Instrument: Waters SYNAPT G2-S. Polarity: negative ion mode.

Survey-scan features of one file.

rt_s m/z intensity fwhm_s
401 254.140 3.1e3 4
401 362.147 1.4e3 8
401 209.118 9.1e2 8
401 273.170 8.1e2 6
401 368.153 3.9e2 11
401 459.219 3.1e2 11
402 417.213 2.2e3 4
402 267.161 2.0e3 4
402 319.123 1.7e3 12
402 263.129 1.4e3 4
402 509.241 1.3e3 3
402 339.182 4.8e2 11
402 325.202 4.1e2 18
403 197.154 4.7e3 3
403 265.145 3.8e3 4
403 305.161 3.0e3 5
403 242.176 2.8e3 3
403 429.214 1.5e3 4
403 544.297 1.4e3 8
403 391.151 3.3e2 15
403 381.030 3.3e2 15
405 233.095 1.9e3 10
405 366.197 8.4e2 7
405 539.252 8.1e2 6
405 456.170 7.6e2 8
405 231.034 7.4e2 15
405 327.091 6.5e2 11
405 291.037 5.7e2 6
405 276.129 5.1e2 7
405 297.040 4.0e2 18
405 530.075 2.9e2 13
406 199.134 1.7e3 3
406 356.154 1.6e3 7
406 294.171 1.2e3 5
406 376.998 1.2e3 11
406 331.176 9.1e2 6
406 225.150 9.1e2 6
406 257.175 6.9e2 7
406 551.251 5.4e2 6
406 248.128 5.3e2 9
407 363.218 4.1e3 7
407 275.006 3.6e3 12
407 403.234 3.1e3 5
407 157.087 2.5e3 11
407 345.157 1.6e3 6
407 332.155 1.1e3 6
407 385.148 1.0e3 7
407 421.245 7.2e2 4
407 239.129 6.9e2 5
407 289.021 6.3e2 12
407 296.152 6.3e2 11
407 390.197 4.9e2 9
407 287.045 3.2e2 18
407 602.194 3.0e2 9
408 212.129 3.6e3 5
408 409.187 1.8e3 5
408 509.276 1.5e3 7
408 270.171 1.3e3 8
408 275.130 1.0e3 7
408 402.158 8.5e2 5
408 348.185 5.9e2 18
408 251.095 5.6e2 15
408 361.142 3.6e2 8
408 493.245 2.9e2 8
409 314.104 1.2e3 3
409 215.129 1.2e3 7
409 441.214 5.2e2 12
409 345.172 5.1e2 4
409 301.203 4.7e2 10
409 247.100 4.4e2 12
409 323.186 3.7e2 9
409 351.055 3.5e2 15
409 236.130 3.1e2 12
410 363.019 3.7e3 10
410 255.160 3.0e3 4
410 328.123 2.9e3 3
410 294.111 2.5e3 6
410 257.082 1.5e3 6
410 454.155 1.5e3 4
410 281.045 8.9e2 8
410 323.153 8.3e2 9
410 397.221 7.0e2 8
410 514.075 6.9e2 29
410 256.156 6.0e2 5
410 318.138 5.9e2 5
410 354.138 5.4e2 8
410 535.053 5.0e2 46
410 200.499 4.6e2 15
410 288.001 4.6e2 7
410 497.202 4.4e2 7
410 499.173 3.9e2 11
410 268.038 3.6e2 9
411 349.166 4.0e3 18
411 327.218 2.2e3 11
411 347.165 2.0e3 6
411 439.199 1.9e3 4
411 330.139 1.6e3 8
411 283.061 1.1e3 10
411 395.139 1.1e3 7
411 162.022 1.0e3 5
411 359.187 9.1e2 8
411 269.176 6.4e2 5
411 955.451 5.9e2 7
411 257.012 4.5e2 12
411 310.166 4.0e2 12
411 312.182 3.7e2 8
411 249.150 3.1e2 13
412 399.203 3.3e3 5
412 229.144 2.9e3 4
412 427.071 2.5e3 7
412 242.140 2.0e3 3
412 361.003 1.9e3 10
412 169.124 8.4e2 5
412 294.132 5.6e2 4
412 527.035 4.5e2 17
412 500.227 3.9e2 8
412 386.165 3.8e2 13
413 541.267 2.0e3 3
413 268.155 1.7e3 12
413 295.155 1.1e3 7
413 429.251 1.1e3 6
413 201.113 9.1e2 4
413 449.222 6.9e2 13
413 397.061 5.6e2 8
413 427.234 5.5e2 5
413 588.213 4.4e2 8
413 495.260 3.5e2 22
413 175.039 3.3e2 9
413 413.180 3.1e2 11
413 293.105 3.0e2 17
413 361.133 3.0e2 11
414 401.219 4.2e3 5
414 300.125 1.3e3 5
414 254.997 1.1e3 11
414 393.029 1.0e3 11
414 328.221 6.5e2 8
414 239.092 6.2e2 5
414 419.230 5.8e2 7
414 425.219 5.6e2 6
414 358.166 5.4e2 5
414 314.053 5.4e2 11
414 287.150 5.2e2 4
414 195.070 5.0e2 14
414 239.165 4.9e2 17
414 205.979 4.6e2 28
414 269.083 4.1e2 4
414 359.167 3.9e2 15
414 299.096 3.9e2 8
414 666.321 3.4e2 6
415 381.191 1.6e3 5
415 349.039 1.3e3 5
415 377.162 9.0e2 8
415 253.051 7.8e2 98
415 463.202 6.8e2 7
415 393.156 6.6e2 5
415 418.224 6.6e2 10
415 238.143 6.3e2 7
415 367.016 5.0e2 10
415 391.013 4.6e2 7
417 379.177 5.1e3 7
417 266.140 3.7e3 5
417 431.229 2.2e3 10
417 271.155 2.1e3 5
417 417.212 1.3e3 3
417 345.157 1.1e3 6
417 262.144 8.8e2 7
417 222.150 7.7e2 6
417 370.169 7.3e2 8
417 310.106 5.8e2 6
417 582.273 4.2e2 8
417 437.181 3.6e2 6
417 297.116 3.6e2 8
417 173.997 3.0e2 7
418 319.176 3.7e3 4
418 207.069 2.3e3 12
418 328.123 2.2e3 8
418 411.979 8.3e2 54
418 211.097 7.2e2 10
418 211.135 5.2e2 7
418 371.174 4.2e2 11
418 383.208 4.1e2 35
419 364.998 5.4e3 12
419 285.041 4.3e3 11
419 252.043 1.8e3 8
419 284.032 1.4e3 12
419 367.176 1.1e3 14
419 349.202 9.9e2 5
419 541.031 8.2e2 32
419 296.188 7.8e2 10
419 351.217 5.9e2 13
419 530.068 3.8e2 7
419 547.239 3.5e2 7
419 249.083 3.0e2 10
420 407.009 2.2e3 10
420 407.172 9.1e2 6
420 264.125 7.4e2 5
420 331.250 5.8e2 7
420 283.025 5.1e2 10
420 369.157 5.1e2 6
420 312.129 5.0e2 8
420 551.049 3.5e2 19
420 356.154 3.0e2 5
421 299.056 4.9e3 12
421 279.160 1.3e3 6
421 443.229 1.1e3 4
421 377.034 1.0e3 8
421 405.265 8.3e2 6
421 193.090 7.1e2 14
421 347.187 4.7e2 13
422 301.166 1.7e3 4
422 285.172 9.5e2 6
422 429.155 9.1e2 7
422 653.265 8.9e2 9
422 353.035 8.1e2 14
422 353.198 8.1e2 6
422 362.983 5.0e2 10
422 547.018 4.8e2 54
422 309.208 4.2e2 13
422 383.026 4.2e2 12
423 309.135 2.8e3 14
423 496.275 2.3e3 7
423 310.203 1.4e3 3
423 229.145 1.3e3 3
423 383.172 5.7e2 12
423 297.076 4.9e2 10
423 302.144 4.8e2 13
424 353.125 2.3e3 15
424 238.145 2.2e3 6
424 250.145 1.9e3 12
424 208.073 1.4e3 5
424 387.165 1.2e3 4
424 227.129 8.5e2 9
424 183.139 6.5e2 5
424 295.118 5.5e2 10
424 237.151 4.7e2 5
424 323.150 3.7e2 10
424 263.131 3.5e2 7
424 350.007 3.2e2 24
424 215.165 3.1e2 4
425 957.512 3.5e3 3
425 308.127 1.4e3 5
425 533.236 7.5e2 7
425 307.166 5.3e2 4
425 383.029 4.7e2 18
425 417.212 4.4e2 5
425 294.111 3.6e2 9
425 207.139 3.4e2 8
426 380.976 4.7e3 9
426 549.237 3.9e3 4
426 470.187 1.4e3 8
426 301.018 1.0e3 8
426 441.214 6.8e2 4
426 310.138 5.0e2 12
426 376.998 4.9e2 11
426 481.176 4.8e2 9
426 413.037 4.6e2 9
427 195.139 3.4e3 5
427 290.144 1.7e3 9
427 253.145 1.6e3 18
427 429.251 7.3e2 4
427 130.966 6.8e2 42
427 252.125 6.4e2 7
427 304.069 4.5e2 8
427 299.188 4.1e2 7
429 295.156 3.0e3 6
429 268.156 1.4e3 6
429 260.130 7.3e2 6
429 400.087 5.7e2 8
429 474.087 3.8e2 39
429 166.000 3.8e2 24
430 329.234 2.7e3 6
430 264.124 2.4e3 6
430 411.203 2.0e3 6
430 313.112 9.0e2 6
430 393.157 8.6e2 9
430 619.314 6.6e2 7
430 323.188 4.6e2 8
430 392.991 4.2e2 5
430 254.054 3.3e2 10
431 315.181 1.7e3 3
431 349.039 1.5e3 7
431 225.149 1.4e3 6
431 226.145 1.1e3 5
431 307.193 7.7e2 8
431 381.194 5.0e2 6
431 368.154 3.2e2 19
431 207.995 3.1e2 35
432 238.145 1.9e3 4
432 309.102 1.4e3 11
432 439.161 1.0e3 3
432 263.129 7.9e2 14
433 410.201 9.9e2 4
433 461.256 9.0e2 4
433 358.133 6.5e2 8
433 353.104 5.0e2 8
433 431.166 4.4e2 4
433 351.057 3.2e2 8
433 353.111 3.0e2 5
433 530.072 3.0e2 16
434 333.192 2.0e3 4
434 243.160 2.0e3 5
434 329.106 1.4e3 11
434 275.096 8.4e2 13
434 530.065 3.1e2 12
435 270.171 2.7e3 3
435 342.139 2.6e3 17
435 228.161 1.7e3 4
435 979.489 9.5e2 5
435 309.104 6.0e2 7
435 241.145 5.2e2 4
435 359.063 4.7e2 8
435 236.096 4.1e2 14
435 343.051 3.7e2 13
435 281.101 3.0e2 5
436 240.161 1.6e3 5
436 263.003 3.1e2 13
436 314.107 2.9e2 4
437 183.103 1.1e3 10
437 270.052 6.8e2 9
438 252.160 2.8e3 5
438 226.145 2.7e3 8
438 365.197 2.3e3 6
438 243.160 2.2e3 6
438 253.109 1.2e3 5
438 279.160 6.5e2 10
438 313.062 5.2e2 31
438 223.170 5.0e2 3
438 306.174 4.4e2 8
439 174.956 1.4e3 78
439 311.187 5.7e2 10
439 386.165 3.3e2 6
439 311.223 3.2e2 9
439 273.030 3.1e2 12
441 413.219 1.2e3 7
442 325.203 6.4e2 5
442 336.061 4.8e2 6
443 264.124 2.8e3 4
443 351.055 2.7e3 9
443 319.117 9.7e2 7
443 353.196 9.6e2 3
443 233.119 8.4e2 5
443 296.096 5.1e2 8
443 207.139 5.0e2 5
443 113.024 4.4e2 15
443 311.150 4.1e2 7
443 200.988 3.8e2 8
443 702.279 3.1e2 7
444 227.129 1.8e3 3
444 567.261 4.6e2 12
444 625.300 4.4e2 4
444 294.143 4.3e2 29
444 381.088 3.3e2 4
444 308.127 2.9e2 4
445 1067.549 1.6e3 3
445 394.192 3.5e2 11
446 1113.555 1.3e3 4
446 447.239 1.0e3 5
446 381.193 9.3e2 5
446 361.166 9.2e2 7
446 193.087 9.1e2 6
446 205.978 5.1e2 41
446 377.158 3.0e2 17
447 293.139 2.4e3 22
447 305.141 1.2e3 11
447 303.126 9.6e2 11
447 265.109 3.1e2 9
447 398.130 3.1e2 8
447 551.045 2.9e2 12
448 237.113 1.5e3 15
448 323.023 7.5e2 8
448 146.961 3.3e2 89
449 277.145 1.3e3 5
449 395.208 1.3e3 14
449 409.187 7.2e2 6
449 362.169 3.2e2 15
449 398.125 3.1e2 8
450 255.103 3.3e2 8
452 268.038 8.8e2 8
452 415.198 6.5e2 5
452 403.048 5.9e2 9
453 702.282 1.7e3 16
453 351.017 8.5e2 9
453 403.176 5.1e2 14
453 271.061 3.4e2 10
454 311.224 1.8e3 4
454 361.079 6.9e2 9
454 313.238 4.7e2 7
454 259.063 4.7e2 11
455 333.171 3.0e3 14
455 355.124 1.1e3 7
455 350.035 4.0e2 7
455 200.996 3.3e2 15
456 309.172 8.9e2 4
456 188.986 3.4e2 21
457 209.085 2.7e3 11
457 703.286 6.5e2 11
457 377.162 5.8e2 29
457 166.000 3.0e2 22
458 377.197 1.2e3 14
458 334.174 7.0e2 9
